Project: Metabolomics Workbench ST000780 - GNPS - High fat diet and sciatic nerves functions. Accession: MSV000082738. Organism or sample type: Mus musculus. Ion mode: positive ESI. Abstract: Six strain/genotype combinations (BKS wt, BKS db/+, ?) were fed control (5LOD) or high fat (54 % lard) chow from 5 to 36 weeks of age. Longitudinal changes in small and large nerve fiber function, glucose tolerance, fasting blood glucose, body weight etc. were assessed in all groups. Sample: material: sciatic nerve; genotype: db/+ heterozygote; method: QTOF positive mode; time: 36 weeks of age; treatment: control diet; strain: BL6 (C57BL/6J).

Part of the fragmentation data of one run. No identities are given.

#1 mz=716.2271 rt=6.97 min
peaks = [(575.5026,100),(184.0715,27),(340.2921,19),(325.2730,16),(339.2810,14),(327.2757,11),(376.2623,9),(577.4990,8),(699.4749,7),(573.5156,7),(326.2784,6),(341.2997,6),(135.1156,5),(391.2744,4)]

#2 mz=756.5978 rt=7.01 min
peaks = [(756.5973,100),(738.6110,76),(576.5616,26),(184.0737,17),(262.2531,11),(263.2556,10),(575.5570,9),(558.5588,7),(615.5292,5),(264.2605,5),(734.5614,5),(594.5709,4),(574.5608,3),(697.4805,2)]

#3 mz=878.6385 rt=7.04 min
peaks = [(780.6689,100),(878.6317,70),(659.6003,25),(798.6820,23),(618.6132,19),(264.2693,11),(761.5801,11),(600.6058,10),(575.5372,9),(820.6143,8),(603.5226,6),(760.5887,6),(744.5604,6),(820.5804,6)]

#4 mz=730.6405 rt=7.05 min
peaks = [(568.5652,100),(550.5547,71),(284.2953,12),(532.5439,4),(266.2848,3),(302.3056,3),(712.5993,3)]

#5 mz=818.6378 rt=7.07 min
peaks = [(760.5831,100),(633.5809,62),(184.0741,16),(677.5480,7)]

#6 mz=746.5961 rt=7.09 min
peaks = [(605.5395,100),(604.5369,17),(603.5330,12),(184.0738,6)]

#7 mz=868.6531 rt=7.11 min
peaks = [(810.5969,100),(683.5944,19),(184.0733,11)]

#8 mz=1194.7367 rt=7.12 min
peaks = [(1183.3845,100),(1183.7189,81),(1120.6936,36),(1120.3564,35),(1177.7100,11),(1173.2587,11),(1189.0604,11),(289.1494,10),(1178.0414,9),(1189.3928,9),(1050.1891,9),(1184.0535,9),(1087.6708,8),(1087.3348,8)]

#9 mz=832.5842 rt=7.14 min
peaks = [(832.5835,100),(774.5999,94),(773.5107,12),(184.0735,12),(649.5141,11),(647.5932,8)]

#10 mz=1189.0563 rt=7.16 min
peaks = [(1183.3873,100),(1183.7195,97),(1120.6968,37),(1120.3641,28),(1177.7117,10),(1139.6990,10),(1087.6692,9),(289.1525,9),(1178.0532,9),(1173.2649,9),(937.1107,8),(1050.1953,8),(994.1528,7),(1139.3771,7)]

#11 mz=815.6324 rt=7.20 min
peaks = [(815.6329,100),(780.6293,13),(798.6469,11),(184.0745,6),(618.5827,5),(59.0638,4),(755.4575,3),(636.5950,3),(600.5700,3),(797.6945,3),(264.2713,2),(635.6614,1),(185.0764,1),(602.5851,1)]

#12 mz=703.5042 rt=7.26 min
peaks = [(340.2938,100),(339.2900,92),(562.5269,67),(364.2625,53),(365.2662,46),(313.2750,28),(314.2785,26),(390.2776,15),(391.2812,15),(685.5359,10),(463.3014,9),(311.2592,8),(312.2623,8),(561.5228,7)]
